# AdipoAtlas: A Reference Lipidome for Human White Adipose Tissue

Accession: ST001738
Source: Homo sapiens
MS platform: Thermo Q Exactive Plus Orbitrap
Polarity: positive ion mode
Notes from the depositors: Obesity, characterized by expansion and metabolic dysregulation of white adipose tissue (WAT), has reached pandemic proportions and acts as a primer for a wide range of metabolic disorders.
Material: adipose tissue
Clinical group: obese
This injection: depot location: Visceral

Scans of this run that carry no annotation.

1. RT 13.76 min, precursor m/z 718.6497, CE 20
57.034,202
59.050,999
87.045,121
99.081,102
101.096,77
108.086,82
115.076,201
117.091,529
157.122,86
166.128,56
175.133,340
233.175,266
291.218,66
577.521,64

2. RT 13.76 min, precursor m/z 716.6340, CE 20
57.034,76
59.050,830
73.029,81
87.045,65
89.060,152
101.060,999
115.076,151
117.091,471
131.089,65
133.086,225
175.133,233
177.113,126
190.120,63
233.175,248

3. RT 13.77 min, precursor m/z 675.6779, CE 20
57.035,126
59.050,999
75.066,73
87.045,91
108.086,112
115.076,193
115.087,204
117.091,705
118.095,96
175.133,408
233.174,181
379.333,215
393.349,76
397.345,114

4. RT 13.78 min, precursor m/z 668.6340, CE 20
57.034,145
59.050,999
87.045,233
101.097,153
115.076,157
117.092,533
175.133,328
199.133,562
215.127,153
233.174,169
283.262,130
311.295,178
383.316,151
563.504,134

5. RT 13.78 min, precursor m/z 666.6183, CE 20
57.035,105
59.050,999
115.076,177
117.091,699
118.095,95
175.133,383
176.136,85
233.174,193
497.273,107
498.274,157
553.334,290
554.341,397
609.396,94
610.402,438

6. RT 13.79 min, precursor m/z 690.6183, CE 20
57.034,136
59.050,999
87.045,178
108.086,154
115.076,228
117.091,528
129.102,437
171.138,195
175.133,357
233.175,193
393.348,385
394.351,596
411.359,264
412.360,285

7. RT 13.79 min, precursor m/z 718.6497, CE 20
57.034,221
59.050,999
87.045,118
99.081,113
101.097,99
108.086,126
115.076,231
117.091,525
157.123,68
175.133,324
184.073,82
195.148,66
233.175,250
577.524,112

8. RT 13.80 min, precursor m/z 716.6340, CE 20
57.034,144
59.050,684
73.029,82
89.060,133
101.060,999
115.076,139
117.091,571
133.086,238
146.094,100
157.122,88
159.102,112
175.133,198
177.113,119
233.174,162

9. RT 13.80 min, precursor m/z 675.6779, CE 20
57.034,89
59.050,999
71.064,605
87.045,69
101.097,98
115.076,179
115.087,223
117.091,696
118.095,120
175.133,390
176.137,80
233.175,194
379.331,279
397.343,119

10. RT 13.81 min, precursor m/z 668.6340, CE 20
57.034,273
59.050,999
73.029,131
87.045,251
115.076,213
117.092,572
175.133,203
199.133,596
215.128,308
233.175,343
311.296,156
369.300,150
395.319,168
409.332,174

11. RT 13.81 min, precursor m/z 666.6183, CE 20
59.050,999
101.097,118
115.076,125
117.091,643
118.095,102
133.086,79
175.133,384
233.175,200
497.273,104
498.275,90
553.337,249
554.341,407
609.401,133
610.400,465

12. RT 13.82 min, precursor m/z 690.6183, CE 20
57.034,239
59.050,999
87.045,167
115.076,270
117.091,655
129.102,402
171.138,212
175.133,397
233.175,268
376.344,117
393.348,521
394.351,730
411.359,240
412.362,401

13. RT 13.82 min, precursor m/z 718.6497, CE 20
57.034,202
59.050,999
87.045,76
99.081,117
101.097,94
108.086,79
115.076,216
117.091,511
175.133,297
184.074,71
233.175,199
291.217,78
490.394,144
577.521,68

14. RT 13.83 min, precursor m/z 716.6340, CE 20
57.034,98
59.050,870
87.045,171
89.060,177
101.060,999
115.076,124
117.091,540
133.086,269
159.102,97
168.107,86
175.133,237
177.112,112
233.175,224
575.499,94

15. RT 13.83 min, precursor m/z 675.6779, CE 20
57.034,114
59.050,999
75.066,68
87.045,73
101.097,71
115.076,209
115.087,191
117.091,774
157.122,97
175.133,388
233.175,280
291.217,72
379.332,330
397.346,68

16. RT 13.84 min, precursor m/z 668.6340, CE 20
57.034,119
59.050,519
71.061,308
71.066,999
87.045,121
117.091,271
133.086,79
175.133,161
199.133,263
215.128,92
233.175,138
283.263,88
389.738,79
395.314,90

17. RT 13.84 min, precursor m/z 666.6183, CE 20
57.035,128
59.050,999
60.054,80
115.076,135
117.091,751
175.133,353
233.175,170
291.216,82
497.271,141
498.277,120
553.338,263
554.338,433
609.401,91
610.402,441

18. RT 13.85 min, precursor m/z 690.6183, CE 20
57.034,183
59.050,999
87.045,144
99.081,137
115.076,218
117.091,647
129.102,481
171.138,228
175.133,353
233.175,293
393.348,488
394.351,671
411.357,283
412.362,400

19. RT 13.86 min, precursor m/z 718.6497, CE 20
57.034,192
59.050,999
87.045,149
101.097,136
108.086,115
115.076,201
117.091,581
175.133,375
233.175,221
468.413,154
489.393,132
490.393,234
518.428,234
577.517,137

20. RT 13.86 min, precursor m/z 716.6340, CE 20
57.034,91
59.050,758
87.045,104
89.060,117
101.060,999
115.076,102
117.091,495
133.086,207
146.094,82
157.123,91
175.133,308
177.113,94
233.175,190
575.508,95

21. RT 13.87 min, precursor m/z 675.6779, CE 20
57.034,115
59.050,999
75.066,66
87.045,66
99.081,87
101.097,78
115.076,158
115.087,148
117.091,690
118.095,71
175.133,431
233.174,216
379.330,223
397.343,100

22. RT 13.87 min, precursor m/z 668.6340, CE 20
57.034,131
59.050,999
88.905,137
115.076,216
117.091,485
175.133,399
199.133,356
215.128,384
233.175,315
283.265,148
311.295,141
369.299,219
383.315,231
409.332,178

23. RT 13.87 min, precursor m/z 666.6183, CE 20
57.034,91
59.050,999
71.061,187
71.066,488
115.076,174
117.091,659
175.133,292
233.174,198
497.273,100
498.274,161
553.338,247
554.338,401
609.397,121
610.403,376

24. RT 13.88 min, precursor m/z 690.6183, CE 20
57.034,199
59.050,999
87.045,123
115.076,188
117.091,617
129.103,448
171.138,178
175.134,413
233.175,279
291.216,128
393.347,652
394.351,736
411.359,239
412.362,393

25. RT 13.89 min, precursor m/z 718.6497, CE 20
57.034,193
59.050,999
87.045,137
99.081,136
108.086,129
115.076,259
117.091,614
175.133,361
233.174,214
468.413,189
489.392,225
490.396,437
496.445,192
518.426,468

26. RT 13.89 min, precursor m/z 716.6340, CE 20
59.050,999
81.071,159
87.045,130
89.060,168
101.060,906
103.076,109
115.076,215
117.091,600
133.086,223
175.134,298
177.113,134
217.143,97
233.175,170
499.452,97

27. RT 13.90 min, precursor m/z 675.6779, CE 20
59.050,999
87.045,110
99.081,86
108.086,85
115.076,190
115.087,196
117.091,866
118.095,114
175.133,409
176.137,86
233.175,267
291.217,79
379.332,262
397.343,148

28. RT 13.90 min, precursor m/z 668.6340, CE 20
57.034,161
59.050,999
87.045,203
99.081,166
101.096,130
115.076,152
117.091,601
175.133,185
199.133,460
215.128,314
233.175,201
311.293,138
369.301,191
383.314,132

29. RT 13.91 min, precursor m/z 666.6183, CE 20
57.035,116
59.050,999
115.076,138
117.091,597
118.095,88
175.133,323
233.176,154
496.270,68
497.275,155
498.275,128
553.339,265
554.339,413
609.401,99
610.401,418

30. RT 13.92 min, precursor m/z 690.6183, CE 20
57.034,176
59.050,999
87.045,161
115.076,185
117.091,581
129.102,335
133.086,153
171.138,207
175.133,439
233.174,340
393.347,500
394.351,584
411.358,233
412.361,301

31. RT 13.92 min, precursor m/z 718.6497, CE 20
57.034,221
59.050,999
115.076,247
117.091,525
175.133,357
233.175,246
462.363,136
467.411,139
468.413,261
489.391,354
490.395,572
496.443,318
517.422,272
518.427,713

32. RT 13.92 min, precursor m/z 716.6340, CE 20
59.050,749
81.071,129
89.060,145
101.060,999
115.076,171
117.092,496
133.086,221
159.102,110
175.133,205
177.112,126
233.176,139
470.419,116
471.420,110
498.450,136

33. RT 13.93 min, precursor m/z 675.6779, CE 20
57.034,157
59.050,999
99.081,117
108.086,85
115.076,243
115.087,167
117.091,953
118.095,118
175.133,377
176.136,117
233.174,280
291.216,86
379.333,274
397.343,97

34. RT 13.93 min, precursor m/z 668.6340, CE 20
59.050,999
87.045,170
89.880,114
115.076,284
117.091,651
175.133,324
199.133,386
203.909,147
215.127,165
233.176,300
283.266,158
369.300,191
383.316,145
563.503,163

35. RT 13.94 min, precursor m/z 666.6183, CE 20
59.050,999
60.053,86
87.045,65
115.076,143
117.091,782
118.095,76
175.133,426
233.174,183
497.275,130
498.274,133
553.338,203
554.338,348
609.396,157
610.403,346

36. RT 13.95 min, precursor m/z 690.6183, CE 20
57.034,155
59.050,999
71.065,919
115.076,112
117.091,644
129.102,446
133.086,120
171.138,271
175.134,350
233.175,284
393.347,518
394.351,684
411.358,253
412.361,284

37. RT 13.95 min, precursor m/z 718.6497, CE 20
57.034,215
59.050,999
115.076,221
117.091,488
175.133,306
233.175,208
461.363,189
462.363,308
468.412,279
489.392,267
490.395,487
496.444,434
517.425,355
518.426,819

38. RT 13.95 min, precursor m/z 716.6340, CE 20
57.035,112
59.050,709
87.045,119
89.060,143
101.060,999
101.097,111
115.076,158
117.092,424
133.086,177
175.133,185
177.112,141
233.175,144
470.422,116
498.452,189

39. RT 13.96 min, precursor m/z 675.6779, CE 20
57.034,142
59.050,999
87.045,73
99.081,90
101.097,85
115.076,192
115.087,145
117.091,781
118.095,103
166.128,84
175.133,348
233.174,223
379.331,220
397.343,115

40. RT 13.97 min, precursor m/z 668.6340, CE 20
57.034,206
59.050,999
115.076,442
117.092,559
175.133,425
199.133,469
215.129,200
233.175,192
311.294,289
369.299,175
395.318,192
409.331,207
426.370,157
563.503,249

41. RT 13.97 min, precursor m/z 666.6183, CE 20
57.034,74
59.050,999
101.097,83
115.076,132
117.091,571
175.133,342
233.175,172
311.294,74
497.273,113
498.275,106
553.332,260
554.338,350
609.398,117
610.401,354

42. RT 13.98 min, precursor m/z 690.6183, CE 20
57.034,128
59.050,999
87.045,252
99.081,144
115.076,180
117.091,581
129.103,413
171.138,191
175.133,326
233.175,320
393.348,577
394.351,618
411.359,213
412.363,357

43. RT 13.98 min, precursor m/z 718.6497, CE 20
59.050,873
71.066,303
115.076,184
117.091,507
175.133,350
233.175,248
461.361,249
462.364,447
468.414,213
489.391,265
490.395,540
496.445,416
517.424,434
518.427,999

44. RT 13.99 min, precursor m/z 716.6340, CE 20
57.034,103
59.050,524
87.045,109
89.060,120
101.060,999
115.076,111
117.092,380
133.086,147
175.133,242
177.113,129
233.175,211
442.387,102
497.447,105
498.448,118

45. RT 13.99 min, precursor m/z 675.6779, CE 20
57.034,132
59.050,999
87.045,89
99.081,93
108.086,82
115.076,164
115.087,219
117.091,714
118.095,120
175.133,358
176.138,71
233.175,236
379.332,304
397.344,141

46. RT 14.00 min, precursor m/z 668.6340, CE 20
57.034,168
59.050,999
73.029,129
115.076,327
117.091,471
133.086,178
175.133,411
199.134,536
215.128,171
233.175,335
311.293,220
369.300,283
395.317,138
409.332,138

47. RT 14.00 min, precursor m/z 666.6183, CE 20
57.034,101
59.050,999
101.097,87
115.076,118
117.091,736
175.133,303
176.137,73
233.174,177
497.273,195
498.275,135
553.336,227
554.338,378
609.399,78
610.402,381

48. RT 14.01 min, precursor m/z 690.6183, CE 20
57.035,137
59.050,999
87.045,125
115.076,225
117.092,520
129.102,411
133.086,105
171.138,190
175.133,271
233.176,225
393.347,506
394.351,462
411.360,235
412.360,241

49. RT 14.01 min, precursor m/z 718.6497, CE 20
57.034,255
59.050,918
117.091,597
175.133,336
233.175,271
461.360,373
462.364,614
468.414,207
489.391,232
490.396,506
495.441,201
496.444,456
517.423,382
518.426,999

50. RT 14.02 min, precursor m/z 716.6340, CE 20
57.034,116
59.050,845
71.064,999
71.068,125
87.045,135
89.060,193
101.060,961
101.097,140
117.091,530
133.086,254
175.134,281
233.175,138
497.449,120
498.451,136

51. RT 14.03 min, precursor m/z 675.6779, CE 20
57.034,172
59.050,999
87.045,79
99.081,70
101.097,76
108.086,63
115.076,226
115.087,258
117.091,853
118.095,105
175.133,379
177.112,72
233.175,275
379.332,316

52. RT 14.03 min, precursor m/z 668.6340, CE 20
59.050,999
87.045,373
89.060,144
115.076,290
117.091,612
175.133,384
199.133,387
215.129,248
233.175,271
283.263,136
369.300,168
395.318,242
563.502,175
594.143,139

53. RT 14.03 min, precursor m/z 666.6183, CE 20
59.050,999
99.081,85
101.096,75
115.076,141
117.091,739
118.095,76
175.133,358
233.176,222
497.275,126
498.273,138
553.338,290
554.340,502
609.395,124
610.398,399

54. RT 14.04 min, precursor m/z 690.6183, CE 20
57.034,149
59.050,999
87.045,159
101.097,123
115.076,222
117.091,542
129.103,385
171.138,198
175.133,397
233.175,336
393.348,527
394.352,501
411.358,193
412.361,314

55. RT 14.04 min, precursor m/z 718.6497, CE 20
57.034,215
59.050,999
115.076,232
117.091,507
175.133,313
233.175,295
440.381,222
461.360,303
462.364,560
490.395,469
496.446,339
517.423,308
518.427,732
546.457,291

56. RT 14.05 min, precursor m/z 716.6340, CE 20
59.050,722
87.045,120
89.060,163
101.060,999
115.076,122
117.091,530
133.086,193
175.133,238
233.175,178
441.388,133
442.387,146
470.419,131
498.447,176
499.452,123

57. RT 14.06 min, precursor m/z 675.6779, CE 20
57.034,117
59.050,999
87.045,95
101.097,98
108.086,75
115.076,168
115.087,223
117.091,784
118.095,103
175.133,417
233.174,255
379.332,301
393.347,70
397.342,89

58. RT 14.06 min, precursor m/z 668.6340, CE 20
57.034,151
59.050,999
87.045,143
115.075,218
117.092,463
133.086,162
175.134,304
195.149,113
199.134,266
215.129,233
233.175,312
283.262,150
369.302,179
395.315,145

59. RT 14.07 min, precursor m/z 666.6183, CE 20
57.034,104
59.050,999
89.061,73
115.076,134
117.091,683
118.095,97
175.133,331
233.175,197
497.271,121
498.277,148
553.336,267
554.338,421
609.399,87
610.401,395

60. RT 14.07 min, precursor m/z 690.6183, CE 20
57.035,195
59.050,999
87.045,178
115.076,216
117.091,472
129.103,542
133.086,126
171.139,245
175.133,403
233.175,247
393.348,570
394.351,844
411.359,240
412.361,276

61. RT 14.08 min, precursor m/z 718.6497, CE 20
57.034,186
59.050,999
115.076,187
117.091,507
175.133,292
233.175,212
440.381,257
461.360,265
462.365,469
490.395,321
496.445,277
517.422,227
518.427,557
546.458,303

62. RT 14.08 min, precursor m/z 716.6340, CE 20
59.050,709
73.029,81
89.060,116
101.060,999
115.076,77
117.092,398
133.086,230
175.133,222
177.112,138
233.175,158
441.387,83
442.387,109
498.450,117
499.451,126

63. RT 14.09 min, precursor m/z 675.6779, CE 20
57.034,149
59.050,999
71.061,196
71.066,485
101.097,101
115.076,206
115.087,217
117.091,770
118.095,89
175.133,473
176.136,108
233.175,235
379.333,310
397.342,103

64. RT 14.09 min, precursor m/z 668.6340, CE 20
59.050,999
73.029,153
87.045,242
99.081,210
101.097,161
115.076,262
117.091,677
175.133,268
199.133,605
215.128,173
233.175,282
311.294,235
369.302,197
395.317,185

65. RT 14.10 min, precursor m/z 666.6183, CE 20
57.034,154
59.050,999
60.054,82
101.097,87
115.076,180
117.091,668
175.133,338
233.174,169
497.271,156
498.276,126
553.335,280
554.340,476
609.397,123
610.400,460

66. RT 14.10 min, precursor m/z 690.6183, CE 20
57.034,224
59.050,999
87.045,162
89.060,127
115.076,251
117.092,545
129.103,480
171.138,170
175.133,334
233.175,206
393.349,466
394.352,677
411.358,175
412.362,308

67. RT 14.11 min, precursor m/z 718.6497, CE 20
57.035,190
59.050,999
115.076,227
117.091,517
175.133,294
233.175,271
440.383,194
461.361,255
462.364,431
490.395,293
496.445,204
517.423,186
518.427,465
546.459,262

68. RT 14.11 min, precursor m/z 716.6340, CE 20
59.050,481
87.045,97
89.060,109
101.060,999
101.097,81
115.076,103
117.091,434
133.086,180
175.133,260
177.112,79
233.175,174
442.388,99
470.420,88
575.504,95

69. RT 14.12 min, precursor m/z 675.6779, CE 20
57.035,186
59.050,999
87.045,75
99.081,82
101.097,93
115.076,183
115.087,188
117.091,709
118.095,96
175.133,350
176.137,82
233.175,191
379.331,285
397.341,139

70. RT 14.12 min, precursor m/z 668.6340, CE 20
57.034,149
59.050,744
71.063,999
71.067,541
71.070,169
87.045,130
115.076,216
117.091,385
133.086,141
175.133,313
199.133,429
215.129,208
233.175,163
369.300,200

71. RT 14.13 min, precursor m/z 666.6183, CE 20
57.034,121
59.050,999
115.076,122
117.091,619
133.086,73
175.134,279
176.136,84
233.176,167
497.274,120
498.278,114
553.339,256
554.337,283
609.397,172
610.403,368

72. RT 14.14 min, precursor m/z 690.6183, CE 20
57.035,136
59.050,999
87.045,136
115.076,215
117.091,540
129.103,464
133.086,125
171.138,190
175.133,304
233.175,196
393.347,400
394.350,583
411.360,269
412.361,213

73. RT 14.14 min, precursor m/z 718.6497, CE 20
57.034,236
59.050,999
115.076,208
117.091,524
175.133,355
233.174,245
440.381,175
461.361,223
462.364,430
490.394,227
496.443,200
518.426,427
524.475,162
546.458,216

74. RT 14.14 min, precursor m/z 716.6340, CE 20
59.050,843
87.045,120
89.060,126
101.060,999
101.097,82
115.076,196
117.091,430
133.086,206
175.133,179
177.112,127
233.175,218
441.384,134
442.387,93
470.423,109

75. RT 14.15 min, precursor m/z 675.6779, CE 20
57.034,139
59.050,999
60.053,76
87.045,69
101.096,85
115.076,211
115.087,203
117.091,647
118.095,88
175.133,417
233.174,157
234.179,77
379.333,316
397.343,110

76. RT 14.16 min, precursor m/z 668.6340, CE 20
57.034,106
59.050,999
87.045,156
115.075,207
117.091,518
133.086,116
175.133,344
199.133,484
215.128,373
233.174,214
283.264,122
369.301,203
563.502,158
617.383,132

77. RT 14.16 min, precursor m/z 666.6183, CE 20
59.050,999
71.063,383
71.067,228
71.070,108
115.076,120
117.091,629
175.133,304
233.175,149
497.274,147
498.275,137
553.339,254
554.341,364
609.399,192
610.402,415

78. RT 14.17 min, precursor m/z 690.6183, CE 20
57.035,154
59.050,999
87.045,165
115.076,253
117.091,555
129.102,480
133.086,141
171.138,200
175.133,372
233.175,307
393.348,544
394.351,680
411.359,305
412.362,355

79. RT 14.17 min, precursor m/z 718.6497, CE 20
57.034,198
59.050,999
115.076,193
117.091,564
175.133,360
233.175,195
440.383,142
461.360,209
462.364,278
490.396,216
496.444,181
517.422,128
518.428,280
546.459,252

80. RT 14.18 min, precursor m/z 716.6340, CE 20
57.034,96
59.050,535
73.029,92
89.060,117
101.060,999
115.076,96
117.091,412
133.086,185
168.108,62
175.133,206
233.175,147
441.385,61
503.309,59
575.506,79

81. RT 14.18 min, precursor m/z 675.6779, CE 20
57.035,175
59.050,999
87.045,74
99.081,84
101.097,86
115.076,226
115.087,188
117.091,735
118.095,89
175.133,473
233.174,230
291.217,72
379.333,301
397.342,139

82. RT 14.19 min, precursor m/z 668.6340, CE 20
59.050,999
87.045,250
89.060,191
101.096,132
115.075,180
117.091,607
133.086,186
175.133,243
199.132,533
215.128,213
233.175,154
311.294,184
369.298,218
409.333,149

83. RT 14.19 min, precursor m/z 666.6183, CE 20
57.034,85
59.050,999
101.097,85
115.076,165
117.091,739
133.086,76
175.133,430
233.176,239
497.273,148
498.277,184
553.334,273
554.340,452
609.396,92
610.398,416

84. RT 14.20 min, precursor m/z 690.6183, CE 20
57.035,139
59.050,999
73.029,95
115.076,176
117.091,477
129.102,412
133.086,104
171.138,190
175.133,286
233.176,289
393.348,417
394.351,612
411.359,194
412.362,266

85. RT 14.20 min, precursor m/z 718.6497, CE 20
57.034,213
59.050,999
87.045,133
115.076,234
117.091,572
175.133,374
233.175,283
440.385,136
461.364,126
462.364,253
490.396,140
518.428,253
546.455,137
577.518,126

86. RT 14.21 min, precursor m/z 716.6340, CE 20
59.050,616
73.029,67
87.045,116
89.060,142
101.060,999
101.097,89
115.076,78
117.091,443
133.086,167
159.102,79
175.133,220
177.112,88
233.175,164
575.503,123

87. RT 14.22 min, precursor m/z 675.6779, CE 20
57.034,99
59.050,999
87.045,108
99.081,91
101.097,98
108.086,102
115.076,244
115.087,225
117.091,703
157.122,104
175.133,462
233.175,222
379.332,293
397.343,94

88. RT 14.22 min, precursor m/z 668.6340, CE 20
57.034,106
59.050,999
87.045,193
115.075,139
117.091,453
175.133,180
199.133,283
215.128,163
233.175,181
311.293,110
369.303,103
383.315,113
409.333,116
563.504,109

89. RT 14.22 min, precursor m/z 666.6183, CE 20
57.034,94
59.050,999
101.097,104
115.076,121
117.091,845
175.133,349
233.175,207
497.273,192
498.276,180
552.338,117
553.333,329
554.338,460
609.399,156
610.401,456

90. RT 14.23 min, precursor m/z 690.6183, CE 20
57.035,190
59.050,987
71.065,999
87.045,215
115.076,276
117.091,575
129.102,429
171.138,194
175.133,460
233.175,238
393.348,646
394.351,747
411.360,272
412.363,306

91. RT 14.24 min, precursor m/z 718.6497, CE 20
57.034,148
59.050,999
87.045,127
99.081,94
101.097,95
108.086,119
115.076,180
117.091,429
175.133,266
233.174,211
461.361,96
462.363,160
518.425,145
546.457,126
